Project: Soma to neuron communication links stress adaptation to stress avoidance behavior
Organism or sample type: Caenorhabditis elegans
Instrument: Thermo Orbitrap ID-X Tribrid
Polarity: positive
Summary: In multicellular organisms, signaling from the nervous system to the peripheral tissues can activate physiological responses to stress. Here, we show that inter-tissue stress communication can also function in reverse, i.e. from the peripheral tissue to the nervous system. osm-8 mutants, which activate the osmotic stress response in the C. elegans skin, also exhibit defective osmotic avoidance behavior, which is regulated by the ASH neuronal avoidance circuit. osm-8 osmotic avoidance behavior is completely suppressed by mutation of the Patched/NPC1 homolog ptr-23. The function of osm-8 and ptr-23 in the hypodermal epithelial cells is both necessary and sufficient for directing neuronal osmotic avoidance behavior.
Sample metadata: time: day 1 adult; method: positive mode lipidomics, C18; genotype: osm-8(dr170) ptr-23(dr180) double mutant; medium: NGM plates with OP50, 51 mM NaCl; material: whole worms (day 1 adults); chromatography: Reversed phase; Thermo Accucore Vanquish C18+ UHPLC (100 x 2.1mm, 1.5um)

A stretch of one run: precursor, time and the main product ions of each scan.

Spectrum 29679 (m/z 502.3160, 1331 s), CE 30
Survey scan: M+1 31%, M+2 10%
76.6440 = 22
88.1118 = 100
103.1562 = 19
117.5734 = 21
145.9838 = 22
148.2127 = 19

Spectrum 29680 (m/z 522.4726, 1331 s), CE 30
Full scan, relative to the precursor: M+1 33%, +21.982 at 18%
64.0916 = 27
88.1118 = 100
102.1278 = 46
108.9292 = 28
132.1587 = 32
216.1266 = 33
343.0410 = 31
481.5889 = 32

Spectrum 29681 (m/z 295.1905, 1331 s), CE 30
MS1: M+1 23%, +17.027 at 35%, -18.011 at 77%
59.2914 = 100
62.7946 = 98
147.6048 = 95

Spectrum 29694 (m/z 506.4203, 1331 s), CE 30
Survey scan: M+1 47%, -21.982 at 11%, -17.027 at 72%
88.1119 = 100
95.9214 = 37
114.0935 = 40
194.1774 = 40
249.0439 = 41

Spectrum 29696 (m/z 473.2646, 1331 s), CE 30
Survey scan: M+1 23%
59.0604 = 100
102.1277 = 39
242.8911 = 26
320.1199 = 28
337.3927 = 29

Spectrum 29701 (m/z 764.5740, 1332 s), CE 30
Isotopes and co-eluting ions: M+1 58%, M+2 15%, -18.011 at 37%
102.1275 = 100
111.3487 = 2
142.6228 = 2
184.2013 = 2
390.0298 = 2

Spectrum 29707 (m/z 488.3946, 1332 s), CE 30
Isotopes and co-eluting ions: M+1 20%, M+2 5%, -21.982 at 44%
88.1120 = 100
96.8879 = 76
124.0543 = 78
130.8520 = 87
178.1147 = 72

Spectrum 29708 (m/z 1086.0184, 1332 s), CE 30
156.9428 = 95
929.4656 = 100

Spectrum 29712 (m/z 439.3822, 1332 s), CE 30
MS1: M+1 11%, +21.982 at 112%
89.0589 = 64
133.0857 = 100
200.2221 = 67
247.0880 = 61
307.8424 = 77

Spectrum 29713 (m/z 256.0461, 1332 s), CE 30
60.7654 = 78
158.4509 = 80
194.0089 = 100

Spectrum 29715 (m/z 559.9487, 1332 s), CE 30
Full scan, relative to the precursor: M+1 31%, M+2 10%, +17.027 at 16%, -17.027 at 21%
60.5085 = 43
127.1827 = 45
148.0116 = 54
525.8962 = 94
543.9083 = 100

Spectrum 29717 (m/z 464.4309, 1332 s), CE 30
74.0963 = 100
88.1119 = 15
97.8745 = 6
289.7642 = 6

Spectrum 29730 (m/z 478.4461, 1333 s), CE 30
88.1119 = 100

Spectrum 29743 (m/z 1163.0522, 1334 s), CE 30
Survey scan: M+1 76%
156.1649 = 71
239.2343 = 77
538.7440 = 100
589.9920 = 86
737.1073 = 78

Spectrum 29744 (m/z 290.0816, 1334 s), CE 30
106.0865 = 50
169.9664 = 31
187.9773 = 100
205.9872 = 78
219.9320 = 29
228.0090 = 29

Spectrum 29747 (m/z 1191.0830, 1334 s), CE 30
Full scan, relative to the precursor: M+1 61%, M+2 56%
140.3488 = 88
777.1973 = 100

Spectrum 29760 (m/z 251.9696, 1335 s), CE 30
54.5360 = 21
55.5177 = 19
65.5936 = 23
102.1273 = 100
103.8919 = 22
249.2759 = 18

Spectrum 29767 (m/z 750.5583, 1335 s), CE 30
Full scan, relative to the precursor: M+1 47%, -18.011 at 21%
88.1119 = 100
166.2092 = 2
193.0535 = 3
599.3139 = 3
620.3171 = 3

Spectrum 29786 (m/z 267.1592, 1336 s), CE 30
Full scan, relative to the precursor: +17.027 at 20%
67.6425 = 78
142.1818 = 85
175.9538 = 82
256.7686 = 100

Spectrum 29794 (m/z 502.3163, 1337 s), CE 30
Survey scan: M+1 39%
66.8417 = 19
88.1118 = 100
113.4154 = 18
182.6599 = 18
339.1862 = 16
417.2542 = 17

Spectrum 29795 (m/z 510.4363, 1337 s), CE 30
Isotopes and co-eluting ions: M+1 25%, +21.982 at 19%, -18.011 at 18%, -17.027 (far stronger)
88.0698 = 79
171.4476 = 97
453.2572 = 100

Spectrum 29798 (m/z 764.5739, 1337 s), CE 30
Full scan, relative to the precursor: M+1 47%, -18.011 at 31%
102.1276 = 100

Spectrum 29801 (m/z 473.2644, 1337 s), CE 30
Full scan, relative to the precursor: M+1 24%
59.0603 = 100
71.6917 = 30
143.1016 = 30
198.6922 = 27
207.5828 = 30

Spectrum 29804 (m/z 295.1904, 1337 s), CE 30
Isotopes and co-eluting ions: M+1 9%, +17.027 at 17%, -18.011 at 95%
75.0758 = 82
112.9642 = 92
153.1022 = 78
173.0056 = 100

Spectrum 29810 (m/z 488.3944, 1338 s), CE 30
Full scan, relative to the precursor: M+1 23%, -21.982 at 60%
88.1116 = 86
126.1457 = 84
228.9915 = 100
340.2757 = 78

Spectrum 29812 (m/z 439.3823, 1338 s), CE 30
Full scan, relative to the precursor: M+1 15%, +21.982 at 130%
56.5481 = 87
133.0861 = 100
197.1972 = 98

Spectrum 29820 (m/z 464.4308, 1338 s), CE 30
73.2920 = 6
74.0963 = 100
74.6055 = 6
82.8260 = 6
83.4885 = 6
88.1123 = 15
91.4695 = 7
95.2087 = 8
109.9047 = 7
119.7063 = 7

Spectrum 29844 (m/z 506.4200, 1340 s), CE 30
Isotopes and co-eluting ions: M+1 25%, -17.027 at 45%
55.1503 = 28
62.2329 = 32
62.2616 = 37
64.3524 = 33
88.1121 = 100
126.2205 = 31
169.4634 = 30
221.7021 = 34
277.9190 = 35
481.6280 = 34

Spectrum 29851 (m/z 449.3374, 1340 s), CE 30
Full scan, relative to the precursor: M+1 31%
59.0602 = 100
65.8856 = 15
124.1472 = 16
129.8919 = 16
174.9386 = 14
230.9272 = 16
323.8569 = 18

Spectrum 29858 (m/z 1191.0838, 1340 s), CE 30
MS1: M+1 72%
267.3098 = 100
300.9738 = 97
390.3891 = 94
467.3560 = 90
971.9937 = 96
1144.3873 = 93

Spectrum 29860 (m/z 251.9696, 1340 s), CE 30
64.3102 = 16
83.4681 = 17
86.5538 = 17
102.1275 = 100
109.0342 = 15
217.3687 = 18

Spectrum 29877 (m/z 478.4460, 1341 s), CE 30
88.1119 = 100

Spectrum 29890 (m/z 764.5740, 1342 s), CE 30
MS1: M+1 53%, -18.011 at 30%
102.1276 = 100

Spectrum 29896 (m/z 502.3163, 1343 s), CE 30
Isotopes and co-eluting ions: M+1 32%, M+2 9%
65.7928 = 22
67.2942 = 24
88.1119 = 100
113.9127 = 20

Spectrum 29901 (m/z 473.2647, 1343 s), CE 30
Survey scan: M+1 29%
59.0604 = 100
78.0093 = 22
111.9138 = 26
291.3170 = 25

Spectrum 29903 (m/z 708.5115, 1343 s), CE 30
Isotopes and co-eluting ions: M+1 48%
86.0294 = 56
299.3083 = 48
307.6736 = 48
495.2672 = 96
503.8187 = 46
530.0936 = 54
551.3303 = 100
607.3989 = 85

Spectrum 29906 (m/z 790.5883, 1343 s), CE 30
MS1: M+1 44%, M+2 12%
83.7421 = 58
85.3307 = 49
89.0597 = 94
133.0859 = 100
140.5765 = 59
191.5834 = 49
611.7416 = 48

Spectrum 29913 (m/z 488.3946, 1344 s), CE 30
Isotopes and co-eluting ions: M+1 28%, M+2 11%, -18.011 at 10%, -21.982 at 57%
64.0449 = 74
88.1117 = 100
94.9254 = 70
343.3715 = 72

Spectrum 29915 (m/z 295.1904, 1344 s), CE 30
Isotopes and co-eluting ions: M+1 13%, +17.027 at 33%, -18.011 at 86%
57.4504 = 75
59.4107 = 73
87.1727 = 75
101.7968 = 100
111.2287 = 71
148.9058 = 79
156.0319 = 80

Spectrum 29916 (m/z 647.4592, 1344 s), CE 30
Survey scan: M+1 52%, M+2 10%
114.2379 = 14
140.4696 = 16
200.0699 = 16
221.5803 = 15
251.4575 = 14
290.7220 = 13
647.4585 = 100

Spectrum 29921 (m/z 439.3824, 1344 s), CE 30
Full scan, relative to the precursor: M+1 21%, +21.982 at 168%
59.8797 = 89
79.8468 = 89
89.0599 = 99
128.4295 = 80
171.6775 = 87
186.3512 = 83
207.3668 = 85
211.8926 = 84
272.6158 = 91
328.2246 = 100

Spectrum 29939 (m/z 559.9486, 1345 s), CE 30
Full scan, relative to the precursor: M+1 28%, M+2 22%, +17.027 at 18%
71.0398 = 41
71.9385 = 43
88.1115 = 44
216.8664 = 54
477.6530 = 42
498.2448 = 48
542.3159 = 42
543.9055 = 100

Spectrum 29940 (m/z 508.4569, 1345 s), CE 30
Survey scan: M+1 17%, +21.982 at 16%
58.4479 = 31
88.1120 = 100
102.1275 = 30
115.2257 = 34
118.1222 = 55
177.5628 = 34

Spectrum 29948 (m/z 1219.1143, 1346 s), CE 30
207.8196 = 90
246.0976 = 90
336.0727 = 92
572.9991 = 100

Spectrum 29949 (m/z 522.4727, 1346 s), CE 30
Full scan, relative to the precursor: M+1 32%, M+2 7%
56.9641 = 52
88.1120 = 100
133.8618 = 52
164.0031 = 61
426.3888 = 60

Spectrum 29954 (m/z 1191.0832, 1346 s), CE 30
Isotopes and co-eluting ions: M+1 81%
239.2373 = 42
349.2766 = 35
524.0656 = 36
651.5626 = 42
889.7863 = 100
917.8206 = 99

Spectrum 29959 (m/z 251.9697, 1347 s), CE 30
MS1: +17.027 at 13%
54.2671 = 21
81.3772 = 21
102.1277 = 100
249.6415 = 21

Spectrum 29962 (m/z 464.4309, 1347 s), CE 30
74.0963 = 100
75.0112 = 6
88.1119 = 15
100.5942 = 6
110.2934 = 7
251.5831 = 6

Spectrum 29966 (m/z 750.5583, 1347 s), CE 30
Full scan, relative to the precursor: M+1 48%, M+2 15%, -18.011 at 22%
88.1119 = 100
193.8017 = 3
387.1402 = 2
484.5577 = 3
496.2111 = 3

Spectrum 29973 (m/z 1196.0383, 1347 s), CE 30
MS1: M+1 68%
132.8954 = 6
411.9838 = 6
478.8483 = 6
548.4225 = 6
1196.0417 = 100

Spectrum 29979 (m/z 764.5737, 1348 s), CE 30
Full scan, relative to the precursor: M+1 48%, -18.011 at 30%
102.1275 = 100
103.1309 = 3
113.1200 = 3
139.9128 = 3
298.6857 = 3

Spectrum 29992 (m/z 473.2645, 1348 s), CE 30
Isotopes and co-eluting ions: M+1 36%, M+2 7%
59.0603 = 100
88.1121 = 21
371.2422 = 20

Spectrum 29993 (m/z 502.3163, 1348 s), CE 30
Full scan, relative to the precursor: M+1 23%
61.9468 = 18
88.1122 = 100
127.9212 = 22
183.0896 = 18
393.1236 = 20
423.8263 = 21

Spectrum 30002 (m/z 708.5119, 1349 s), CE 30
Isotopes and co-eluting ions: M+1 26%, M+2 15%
114.0353 = 31
495.2660 = 89
551.3300 = 100
607.3873 = 47
667.2153 = 30

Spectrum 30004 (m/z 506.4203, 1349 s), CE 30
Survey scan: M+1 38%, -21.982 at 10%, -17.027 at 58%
88.1119 = 100
88.2353 = 45
91.1934 = 32
153.5365 = 41
328.2180 = 37
374.1953 = 36

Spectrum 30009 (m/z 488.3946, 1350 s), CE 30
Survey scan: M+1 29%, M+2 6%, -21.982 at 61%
65.0942 = 73
102.1274 = 87
131.1394 = 85
356.2921 = 100

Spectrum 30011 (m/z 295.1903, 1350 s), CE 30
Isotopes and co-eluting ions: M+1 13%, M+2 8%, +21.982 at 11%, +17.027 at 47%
54.0495 = 84
75.9694 = 100
82.8776 = 80
87.8834 = 81
97.8577 = 95
115.8754 = 84
117.0908 = 80
123.1348 = 83
134.8698 = 91
136.9637 = 90
205.8906 = 88
211.2063 = 80
277.9106 = 82
292.8152 = 84

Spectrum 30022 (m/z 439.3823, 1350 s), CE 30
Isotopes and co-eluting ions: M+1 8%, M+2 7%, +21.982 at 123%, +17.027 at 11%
83.9546 = 80
93.8629 = 91
152.9176 = 79
239.1492 = 83
240.1539 = 100
253.9774 = 85

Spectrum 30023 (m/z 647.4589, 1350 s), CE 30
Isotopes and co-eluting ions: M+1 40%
196.0751 = 15
254.1507 = 14
303.9670 = 17
387.6801 = 18
542.0703 = 15
647.4574 = 100

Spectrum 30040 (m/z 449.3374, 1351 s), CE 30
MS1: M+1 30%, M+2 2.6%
52.4243 = 15
59.0603 = 100
68.2321 = 17
101.2767 = 14
102.9078 = 17
107.5786 = 16
195.0514 = 15
312.5010 = 18
